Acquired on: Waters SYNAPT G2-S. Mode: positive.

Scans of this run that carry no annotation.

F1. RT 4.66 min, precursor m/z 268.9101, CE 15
DOMINANT: 129.8817; 159.0153; 210.8806; 228.1584
MAJOR: 72.9382; 167.8769; 174.9073; 196.1648; 202.9132; 211.0030

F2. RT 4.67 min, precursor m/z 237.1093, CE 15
DOMINANT: 132.9051
MAJOR: 133.9104; 149.9073; 179.0105
MINOR: 55.9353; 136.9213; 149.0287; 150.9132; 151.9218; 185.9302

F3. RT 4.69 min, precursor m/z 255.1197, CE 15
DOMINANT: 155.8588; 171.0402; 180.9228
MAJOR: 104.9638; 119.0048; 120.9533; 132.9064; 160.0461; 195.9094; 198.9270

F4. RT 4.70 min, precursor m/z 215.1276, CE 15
DOMINANT: 111.0844; 156.0828; 163.1244
MAJOR: 77.0391; 115.9646; 116.9324; 124.9944; 134.9413; 173.1262; 212.9247

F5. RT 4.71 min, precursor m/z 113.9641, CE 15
DOMINANT: 66.4198; 78.0225

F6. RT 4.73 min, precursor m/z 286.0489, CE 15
DOMINANT: 209.8723
MINOR: 155.8583; 156.9769; 198.9284; 217.9029; 224.8743; 226.1338; 227.8804; 227.8881; 229.8773

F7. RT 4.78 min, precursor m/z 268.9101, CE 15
DOMINANT: 226.9268
MAJOR: 95.0844; 113.8703; 123.0836; 136.9337; 147.0131; 165.9732; 183.9061; 190.9336; 259.1073

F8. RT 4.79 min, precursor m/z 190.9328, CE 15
DOMINANT: 128.0638; 132.9061
MAJOR: 72.9386; 84.9236; 107.0967; 129.0670; 131.9744; 134.9441; 150.0897; 150.9156

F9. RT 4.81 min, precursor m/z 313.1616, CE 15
DOMINANT: 313.1619
MINOR: 211.0605; 295.1461
TRACE: 132.9041; 150.9155; 152.9089; 209.8692; 212.8739; 255.8488; 297.1625

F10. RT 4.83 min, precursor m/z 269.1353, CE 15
DOMINANT: 62.0489; 75.0592; 113.9006; 171.8530; 232.8360
MAJOR: 54.0368; 101.0233; 181.8643; 240.1618; 245.8104

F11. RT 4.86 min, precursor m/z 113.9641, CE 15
DOMINANT: 73.6291; 96.9614

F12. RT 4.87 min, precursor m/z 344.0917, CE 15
DOMINANT: 194.0051; 211.0152; 285.8160
MAJOR: 119.0200; 139.9921; 148.9259; 170.9950; 187.8492; 199.0188; 200.8505

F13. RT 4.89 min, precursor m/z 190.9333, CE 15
DOMINANT: 70.8982
MAJOR: 132.9020; 147.0385; 150.9150; 174.1307
MINOR: 67.9389; 87.9719; 118.0745; 136.9260; 150.0094

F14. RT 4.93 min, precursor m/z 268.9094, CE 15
DOMINANT: 142.8645; 178.0797; 209.0453; 209.8745; 227.0299
MAJOR: 72.9390; 112.9920; 156.8911; 193.8928; 196.9908

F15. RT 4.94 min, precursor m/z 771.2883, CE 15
DOMINANT: 498.0489; 602.6796
MAJOR: 151.0176; 186.0890; 252.0940; 270.1097; 317.1581; 454.2063; 625.1689; 649.8698

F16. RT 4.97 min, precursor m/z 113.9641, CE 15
DOMINANT: 54.5241; 65.5853; 65.9114; 70.3497; 72.7853; 86.8554; 89.2982; 91.5890; 92.9062; 102.1578

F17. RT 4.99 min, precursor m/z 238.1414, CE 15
DOMINANT: 132.9013; 133.9058; 151.9214; 156.8910
MAJOR: 88.0768; 133.9138; 155.9528; 157.1664; 195.9105; 211.0942

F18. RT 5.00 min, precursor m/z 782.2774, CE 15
DOMINANT: 356.1426; 662.6146; 666.7369
MAJOR: 141.0645; 255.9622; 368.4562; 418.7852; 478.2712; 554.2162; 682.2927

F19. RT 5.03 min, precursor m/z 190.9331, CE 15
DOMINANT: 79.8996; 107.0505; 132.9040; 132.9643
MAJOR: 66.0201; 84.0769; 131.9074; 135.1167; 150.0711; 172.9203

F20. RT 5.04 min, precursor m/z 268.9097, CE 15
DOMINANT: 141.9654; 200.9268
MAJOR: 107.0597; 133.9026; 171.9388; 173.8711; 182.8699; 198.1025; 210.8825; 257.3187

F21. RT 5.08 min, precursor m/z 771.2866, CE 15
DOMINANT: 136.0762; 136.9461; 237.1311; 399.2074; 482.1946; 575.0716; 629.2844; 697.3780; 717.1862; 723.5875

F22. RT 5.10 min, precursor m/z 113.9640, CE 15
DOMINANT: 84.9669; 94.8790; 97.0584
MAJOR: 77.1045; 89.0151; 105.8531

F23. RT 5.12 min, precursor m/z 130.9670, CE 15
DOMINANT: 65.9599
MAJOR: 95.9511; 101.0596; 103.0546; 122.9636

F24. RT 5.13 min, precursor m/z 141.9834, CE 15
DOMINANT: 101.9569; 104.1240; 118.9673; 119.0462
MAJOR: 97.9684; 101.9531

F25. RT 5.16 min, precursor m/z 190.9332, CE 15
DOMINANT: 132.8375
MAJOR: 50.9455; 58.0455; 69.0950; 162.9646
MINOR: 60.0415; 97.1146; 171.8293; 183.0612; 188.0208

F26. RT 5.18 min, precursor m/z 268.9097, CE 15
DOMINANT: 173.8729; 194.8504; 198.9313; 209.0517
MAJOR: 129.8859; 132.9053; 139.8627; 156.8917; 166.0044; 180.9171

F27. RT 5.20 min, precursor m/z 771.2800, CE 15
DOMINANT: 305.9070; 738.5210
MAJOR: 383.2002; 479.6736; 527.1772; 570.9997; 588.1486; 619.7146; 629.2598; 728.4224

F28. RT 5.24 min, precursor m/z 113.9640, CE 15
DOMINANT: 96.8683
MAJOR: 51.9282; 84.0815; 84.1024; 97.9799
MINOR: 60.8975; 88.8695; 88.8975; 109.0564

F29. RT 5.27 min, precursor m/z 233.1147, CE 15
DOMINANT: 132.9038
MAJOR: 132.9071; 149.9085; 150.9139
MINOR: 151.9245; 159.8620; 167.9414; 168.9254; 193.9243
TRACE: 113.9628

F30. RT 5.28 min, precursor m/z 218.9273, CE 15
DOMINANT: 136.9313
MAJOR: 131.9156; 133.9091; 136.9222; 142.0680; 142.0759; 142.8830; 154.9425; 187.0523
MINOR: 118.9189

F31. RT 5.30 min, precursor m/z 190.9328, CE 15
DOMINANT: 182.9431
MAJOR: 107.0491; 135.0440
MINOR: 63.8849; 70.9427; 115.9647; 145.8348; 152.9682; 159.0722; 169.9957

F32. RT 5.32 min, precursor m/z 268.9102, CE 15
DOMINANT: 111.9165; 158.8773; 168.8689; 196.9853
MAJOR: 84.9578; 114.0642; 121.0657; 158.0961; 180.0653; 264.2964

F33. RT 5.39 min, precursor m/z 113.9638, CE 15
DOMINANT: 75.9400
MAJOR: 69.7467

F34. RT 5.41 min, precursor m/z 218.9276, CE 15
DOMINANT: 128.0586; 136.9213; 136.9315; 203.1437
MAJOR: 110.9774; 160.8940; 181.9294; 202.0507; 204.0792; 207.0340

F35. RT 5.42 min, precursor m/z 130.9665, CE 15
DOMINANT: 74.9392; 84.9476
MAJOR: 115.9662

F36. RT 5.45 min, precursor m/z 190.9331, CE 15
DOMINANT: 123.9592; 132.9045
MAJOR: 86.9555; 101.9405; 107.0482; 107.0526; 117.0010; 134.8956; 146.0620; 156.9769

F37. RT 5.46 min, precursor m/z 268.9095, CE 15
DOMINANT: 132.9055; 151.9189; 155.8584; 177.9046; 189.1191; 249.9320
MAJOR: 123.8947; 155.8630; 177.8988; 229.1106

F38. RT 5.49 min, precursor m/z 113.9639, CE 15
DOMINANT: 52.8965; 66.0668
MAJOR: 65.9983; 71.0486; 82.8808
MINOR: 72.0283; 74.9492; 83.9925; 84.9570

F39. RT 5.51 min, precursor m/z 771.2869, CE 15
DOMINANT: 755.8475
MAJOR: 267.8219; 279.1051; 385.0233; 502.1128; 510.1595; 513.2055; 593.6348; 643.2843; 643.6409

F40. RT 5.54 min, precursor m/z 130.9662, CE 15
DOMINANT: 84.0817
MAJOR: 74.9374; 93.9341
MINOR: 68.1931

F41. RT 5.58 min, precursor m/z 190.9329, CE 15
DOMINANT: 132.9048; 135.9181; 152.0625; 168.9246
MAJOR: 67.0333; 107.0505; 147.0780; 153.9127; 175.9221

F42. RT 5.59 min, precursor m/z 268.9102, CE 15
DOMINANT: 132.9037; 267.1750
MAJOR: 113.9768; 162.8815; 173.9216; 196.1068; 204.8887; 210.8801
MINOR: 150.9155; 229.0631

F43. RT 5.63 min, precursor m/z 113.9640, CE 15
DOMINANT: 63.9478
MAJOR: 60.9669; 75.1012; 77.9568

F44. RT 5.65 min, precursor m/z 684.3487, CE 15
DOMINANT: 664.6703
MAJOR: 227.0660; 395.0687; 469.8023; 540.2803; 548.6430; 595.3051
MINOR: 523.7252; 549.4160; 639.8076

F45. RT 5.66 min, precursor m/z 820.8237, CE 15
DOMINANT: 782.2661
MAJOR: 141.0670; 145.0621; 364.2373; 697.8881; 782.2816; 783.8026; 784.1055
MINOR: 576.3953; 605.2603

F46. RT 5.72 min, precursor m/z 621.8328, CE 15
DOMINANT: 129.1037; 136.0758; 212.1118; 259.1100; 536.8107; 540.7372; 615.8254; 617.3644
MAJOR: 410.4487; 581.3023

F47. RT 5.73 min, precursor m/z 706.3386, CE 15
DOMINANT: 602.0909; 672.1870
MAJOR: 70.0656; 141.0676; 159.0942; 226.1226; 661.0411; 663.3112; 699.6854; 703.0397

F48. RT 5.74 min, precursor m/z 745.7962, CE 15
DOMINANT: 617.9176; 700.1048; 701.8174; 733.3777; 737.8918
MAJOR: 185.0945; 283.7923; 291.6833; 541.8095; 662.2169

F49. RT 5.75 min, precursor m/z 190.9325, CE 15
DOMINANT: 149.0566; 174.0170
MAJOR: 107.0526; 130.9665; 131.0649

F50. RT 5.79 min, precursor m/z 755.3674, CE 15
DOMINANT: 677.9437; 716.2335; 736.0556
MAJOR: 70.0637; 84.0801; 88.0400; 110.0715; 631.5685; 657.5250; 742.1226

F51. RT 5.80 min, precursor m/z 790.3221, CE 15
DOMINANT: 402.2050; 609.4514; 664.2877; 751.1813; 781.2531
MAJOR: 461.2405; 647.9875; 749.7264; 752.7311; 756.2737

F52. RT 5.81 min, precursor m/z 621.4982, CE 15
DOMINANT: 110.0720; 574.3122
MAJOR: 129.1057; 137.9829; 196.0827; 226.1236; 380.0876; 433.9750; 510.4939; 556.5906

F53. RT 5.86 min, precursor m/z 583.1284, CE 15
DOMINANT: 86.0960; 104.0558; 110.0753; 259.0890; 312.6593
MAJOR: 84.0444; 120.0809; 352.1769; 510.9502; 518.7636

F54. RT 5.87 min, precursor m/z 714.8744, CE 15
DOMINANT: 101.0731; 110.0704; 159.0922; 195.0851; 476.8005; 517.5456; 590.3170; 616.1682; 701.3370
MAJOR: 353.1541

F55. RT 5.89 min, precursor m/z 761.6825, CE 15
DOMINANT: 84.0809; 110.0709; 495.5540; 733.8221
MAJOR: 86.0965; 603.3359; 636.7870; 640.7852; 734.3845; 737.0681

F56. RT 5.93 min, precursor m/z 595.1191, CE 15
DOMINANT: 86.0996; 136.0730
MAJOR: 86.0957; 120.0839; 230.1518; 299.7521; 544.2848; 563.2983; 572.5559; 578.0031

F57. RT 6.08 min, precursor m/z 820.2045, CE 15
DOMINANT: 110.0720; 120.0803; 562.5309; 730.3411; 790.6954; 791.7375; 816.6113; 816.8025
MAJOR: 699.4839; 782.2795

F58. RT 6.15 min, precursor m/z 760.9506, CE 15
DOMINANT: 110.0712; 737.7999
MAJOR: 120.0807; 129.1024; 648.1900; 657.9401; 676.8436; 731.5267; 742.9635; 750.7084

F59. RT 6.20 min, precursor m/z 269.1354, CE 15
DOMINANT: 269.1361
MAJOR: 95.9058
MINOR: 51.9188; 64.8819; 77.0528; 78.8747; 118.9724; 125.8418; 132.8398; 257.8196

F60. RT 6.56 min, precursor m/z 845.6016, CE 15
DOMINANT: 65.8810; 143.8178
MAJOR: 54.0087; 58.0889; 73.1053; 93.9136; 110.0714; 120.0809; 129.1027; 838.4927

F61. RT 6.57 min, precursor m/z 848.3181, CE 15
DOMINANT: 86.0965; 110.0709; 120.0814; 227.9464; 824.6808
MAJOR: 84.0817; 129.1028; 818.0654; 823.3658; 843.1489

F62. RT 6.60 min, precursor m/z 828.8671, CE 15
DOMINANT: 110.0702; 129.1024; 816.9809
MAJOR: 84.0818; 110.0742; 136.0757; 748.4245; 780.6445; 820.7078; 820.8017

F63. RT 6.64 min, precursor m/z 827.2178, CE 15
DOMINANT: 84.0816; 110.0716; 120.0810
MAJOR: 70.0655; 86.0973; 129.1033; 169.0974; 785.3458; 818.5461; 823.2645

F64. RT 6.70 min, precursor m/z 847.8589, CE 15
DOMINANT: 84.0814; 817.3624; 845.2521
MAJOR: 84.0451; 86.0970; 110.0713; 129.1026; 322.0968; 813.4270; 833.4364

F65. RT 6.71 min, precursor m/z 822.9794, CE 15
DOMINANT: 84.0813; 86.0966; 129.1026; 784.4412; 793.4872; 809.0233; 819.6022
MAJOR: 110.0720; 777.8892; 802.8683

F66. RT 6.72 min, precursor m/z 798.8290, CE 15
DOMINANT: 84.0813; 110.0723; 769.3188; 773.8651; 787.5825
MAJOR: 84.0457; 86.0976; 687.4935; 730.7919; 763.7965

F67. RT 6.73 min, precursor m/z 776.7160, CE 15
DOMINANT: 129.1036; 772.5432
MAJOR: 84.0812; 86.0975; 177.0141; 251.9031; 694.8066; 747.0190; 763.5880; 769.9413

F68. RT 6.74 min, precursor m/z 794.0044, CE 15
DOMINANT: 84.0814; 86.0968; 110.0701; 120.0806; 695.5096; 703.5206; 759.8271; 784.3362; 786.1002
MAJOR: 776.4040

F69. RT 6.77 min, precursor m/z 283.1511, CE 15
DOMINANT: 161.1206; 283.1541
MAJOR: 65.0080; 67.9739; 72.0266; 74.0671; 78.0010; 79.8857; 107.9807; 166.1636

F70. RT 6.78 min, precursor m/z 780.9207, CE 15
DOMINANT: 84.0809; 86.0983; 110.0705; 129.1037; 669.8997; 706.4641; 721.7657; 769.0444
MAJOR: 777.4833; 777.5204

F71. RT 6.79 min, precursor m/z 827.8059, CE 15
DOMINANT: 86.0962; 110.0699; 120.0807; 129.1037; 743.5479; 763.7327; 765.0625; 767.4015; 782.3369; 822.8826

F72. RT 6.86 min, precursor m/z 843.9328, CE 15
DOMINANT: 72.0815; 110.0729; 681.4206; 775.4819; 814.7589; 816.5179; 828.8672
MAJOR: 646.9457; 825.9800; 830.0749

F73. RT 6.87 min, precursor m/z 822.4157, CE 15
DOMINANT: 84.0795; 136.0776; 629.5515; 658.9330
MAJOR: 159.0907; 226.1156; 613.0038; 691.3435; 706.3769; 773.7893

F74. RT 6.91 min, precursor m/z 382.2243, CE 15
DOMINANT: 59.9039; 73.9047; 256.9057; 305.3188
MAJOR: 50.9948; 54.0232; 126.0888; 134.0444; 251.8204; 382.2243

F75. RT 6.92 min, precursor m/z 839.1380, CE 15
DOMINANT: 705.9827; 776.9680; 779.4006; 791.5485; 792.0369; 795.1808; 826.9689
MAJOR: 755.2795; 793.3906; 834.0547

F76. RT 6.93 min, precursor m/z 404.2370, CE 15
DOMINANT: 404.2368
MINOR: 134.8869; 198.0736; 270.7710
TRACE: 157.0501; 224.9106; 233.0766; 241.8528; 292.2742; 323.9091

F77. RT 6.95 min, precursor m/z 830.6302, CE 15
DOMINANT: 387.3216
MAJOR: 794.4438; 798.4096
MINOR: 129.1034; 589.1516; 640.3543; 748.4178; 793.7830; 799.7935; 810.2542

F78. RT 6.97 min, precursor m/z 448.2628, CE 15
DOMINANT: 448.2635
MINOR: 81.0780; 95.0856
TRACE: 54.9476; 69.0859; 73.1046; 75.0325; 76.9468; 79.9085; 86.1120

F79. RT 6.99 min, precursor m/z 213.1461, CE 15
DOMINANT: 164.9011; 178.1709
MAJOR: 103.0554; 103.9562; 129.0699; 130.0663; 132.9539; 173.1188; 174.1110; 197.0446

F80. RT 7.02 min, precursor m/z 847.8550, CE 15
DOMINANT: 84.0441; 110.0719; 793.1254; 806.5704; 815.6782
MAJOR: 120.0821; 621.3162; 749.9188; 824.6011; 841.4895

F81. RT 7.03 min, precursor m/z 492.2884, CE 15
DOMINANT: 492.2876
TRACE: 375.2400; 394.9259; 408.7292; 435.2551; 440.2469; 445.2462; 447.7622; 451.1959; 475.2421

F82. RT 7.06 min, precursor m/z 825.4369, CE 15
DOMINANT: 718.8793; 808.4122; 814.6460
MAJOR: 498.2664; 629.3404; 700.0027; 760.8363; 782.4237; 795.7929; 798.0756

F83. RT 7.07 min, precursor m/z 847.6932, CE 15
DOMINANT: 624.6680; 747.1476; 797.4924; 798.2856; 811.4630; 816.5372; 818.0397; 843.1428
MAJOR: 832.0857; 841.5697

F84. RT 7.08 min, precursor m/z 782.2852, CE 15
DOMINANT: 650.9050; 698.2891; 762.1657; 770.0302
MAJOR: 84.0824; 129.1048; 644.3242; 705.3353; 723.6748; 728.8755

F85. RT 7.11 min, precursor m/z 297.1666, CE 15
DOMINANT: 297.1654
MAJOR: 53.8969; 54.9832; 63.9828; 161.8617; 228.2077
MINOR: 53.0624; 121.0493; 146.9030; 159.1524

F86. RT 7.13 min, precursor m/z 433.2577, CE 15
DOMINANT: 433.2582
TRACE: 67.0555; 89.0604; 181.0561; 247.0547; 293.7621; 320.1194; 341.8946; 375.7148; 413.9071

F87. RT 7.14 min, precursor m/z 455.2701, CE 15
DOMINANT: 455.2709
TRACE: 168.0821; 177.1276; 179.0357; 242.8291; 253.8748; 385.8664; 389.0540; 416.2759; 419.2152

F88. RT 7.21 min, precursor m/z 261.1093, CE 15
DOMINANT: 138.9378
MAJOR: 132.9030; 135.1148; 178.9622; 187.0952; 200.0809; 202.9051; 203.0852; 210.1975; 261.1084

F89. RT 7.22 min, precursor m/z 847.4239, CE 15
DOMINANT: 821.8139
MAJOR: 51.9660; 129.1018; 744.7807; 762.8435; 779.6904; 786.4062; 807.6420; 812.5693; 828.1378

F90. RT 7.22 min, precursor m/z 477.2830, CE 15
DOMINANT: 477.2842
TRACE: 69.0694; 174.0721; 229.1578; 289.6823; 290.0484; 320.7869; 356.2166; 377.1133; 435.1187

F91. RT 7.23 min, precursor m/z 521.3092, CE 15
DOMINANT: 521.3134
TRACE: 201.0187; 287.0478; 296.8651; 407.1318; 438.7689; 440.9646; 448.8846; 496.6704; 507.6181

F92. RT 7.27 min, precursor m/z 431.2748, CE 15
DOMINANT: 205.8840; 431.2749
MAJOR: 207.2121; 222.9152; 403.2344
MINOR: 158.9936; 190.9987; 304.3539; 365.9255; 392.9710

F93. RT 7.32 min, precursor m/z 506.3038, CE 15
DOMINANT: 506.3044
TRACE: 67.0462; 69.0378; 71.0799; 71.1040; 74.9915; 75.9934; 79.0678; 101.0724; 102.1202

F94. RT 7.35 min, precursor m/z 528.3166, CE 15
DOMINANT: 528.3162
TRACE: 112.0856; 278.0927; 388.2642; 411.2043; 415.0066; 444.4182; 506.9618; 514.8307; 520.5646

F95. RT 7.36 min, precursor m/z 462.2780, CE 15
DOMINANT: 462.2812
MAJOR: 462.2713
TRACE: 72.9402; 145.1002; 184.8902; 247.0876; 295.1143; 303.0727; 315.1752; 457.1459

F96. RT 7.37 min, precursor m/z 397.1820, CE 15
DOMINANT: 310.7985; 381.2874
MAJOR: 129.0685; 174.9843; 181.0421; 226.0010; 255.0566; 321.1682; 325.8553; 364.0073

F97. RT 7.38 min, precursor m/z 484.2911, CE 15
DOMINANT: 484.2904
TRACE: 215.1277; 249.9619; 250.9316; 277.8363; 297.1214; 314.1285; 465.2408; 465.6744; 470.1567

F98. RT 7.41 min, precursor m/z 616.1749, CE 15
DOMINANT: 557.1607; 616.1745
MAJOR: 498.1483
MINOR: 499.1513; 558.1654
TRACE: 497.1424; 559.1640

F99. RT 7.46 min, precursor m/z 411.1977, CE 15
DOMINANT: 411.1975
TRACE: 69.9398; 73.0560; 89.8926; 90.0501; 123.1289; 163.0541; 257.1746; 297.1645; 297.1758

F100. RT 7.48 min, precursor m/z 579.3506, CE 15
DOMINANT: 579.3524
TRACE: 89.0615

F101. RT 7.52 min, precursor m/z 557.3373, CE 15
DOMINANT: 557.3378
TRACE: 157.0180; 162.9080; 301.1573; 498.1429; 498.1541; 499.1517; 499.2354; 537.9605; 548.9139

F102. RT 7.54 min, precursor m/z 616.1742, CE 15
DOMINANT: 557.1611; 616.1744
MAJOR: 498.1481
MINOR: 499.1527; 558.1640
TRACE: 497.1420; 559.1705

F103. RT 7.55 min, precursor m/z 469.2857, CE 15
DOMINANT: 469.2852
TRACE: 96.0801; 217.1991; 283.9015; 334.1850; 359.7863; 367.4488; 373.7233; 431.2656; 467.1651

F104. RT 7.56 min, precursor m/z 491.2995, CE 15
DOMINANT: 491.2992
MINOR: 315.0560
TRACE: 167.9942; 174.0749; 177.1128; 207.0837; 267.1141; 465.9351; 473.5331; 485.3944

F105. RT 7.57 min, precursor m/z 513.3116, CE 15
DOMINANT: 513.3140
TRACE: 126.0621; 272.1101; 307.8896; 414.1274; 422.4889; 441.3134; 495.0264; 496.9355; 507.3683

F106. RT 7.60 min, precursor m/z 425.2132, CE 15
DOMINANT: 425.2144
MINOR: 51.9723
TRACE: 111.0431; 121.9932; 122.8559; 131.8911; 135.8660; 263.7762; 282.8199; 297.1639

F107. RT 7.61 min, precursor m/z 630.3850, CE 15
DOMINANT: 630.3839
TRACE: 89.0606; 259.0538; 419.7782; 443.9112; 541.3228; 572.8428; 573.1536; 575.1415; 608.7056

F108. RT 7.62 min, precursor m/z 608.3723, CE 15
DOMINANT: 608.3718
TRACE: 96.1032; 258.0137; 565.3315; 604.2015

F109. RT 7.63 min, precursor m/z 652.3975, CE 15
DOMINANT: 652.3968
MINOR: 614.1776
TRACE: 164.1258; 555.1558; 555.1691; 556.1653; 594.1656; 615.1732; 633.2916; 638.1536

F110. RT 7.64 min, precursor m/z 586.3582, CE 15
DOMINANT: 586.3600
TRACE: 133.0880; 402.7613; 514.7020; 552.0425; 558.3140; 564.6620; 584.3307

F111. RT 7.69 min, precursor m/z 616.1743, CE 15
DOMINANT: 616.1744
MAJOR: 498.1481; 557.1615
MINOR: 499.1512; 558.1641
TRACE: 497.1412; 559.1663

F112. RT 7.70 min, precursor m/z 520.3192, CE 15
DOMINANT: 520.3188
TRACE: 89.0611; 274.2848; 381.3799; 388.2092; 408.8805; 443.9572; 445.4949; 477.2650; 513.8853

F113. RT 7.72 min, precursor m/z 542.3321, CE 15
DOMINANT: 542.3313
TRACE: 89.0605; 184.0743; 244.2243; 457.9063; 496.9434; 514.4439; 520.9833; 521.3015; 522.6128

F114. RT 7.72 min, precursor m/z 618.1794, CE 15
DOMINANT: 558.1640
MAJOR: 499.1511; 618.1796
MINOR: 498.1466; 500.1533; 559.1660
TRACE: 557.1624; 560.1675

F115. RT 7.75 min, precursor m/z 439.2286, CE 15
DOMINANT: 439.2285
TRACE: 95.0700; 111.8473; 116.1218; 168.2150; 211.0890; 211.0952; 229.1419; 251.1273; 396.7297

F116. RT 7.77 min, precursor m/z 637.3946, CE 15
DOMINANT: 637.3947
TRACE: 110.0716; 152.9225; 170.8030; 521.1491; 623.3722

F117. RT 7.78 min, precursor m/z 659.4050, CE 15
DOMINANT: 659.4065
MAJOR: 617.1772
MINOR: 558.1675; 618.1790
TRACE: 499.1525; 557.1685; 558.1568; 559.1654; 619.1782; 619.1915

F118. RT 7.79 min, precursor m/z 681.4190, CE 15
DOMINANT: 681.4219
MINOR: 521.1393; 594.1647; 638.1552
TRACE: 498.1472; 595.1715; 636.1534; 639.1631; 656.1677; 657.1702
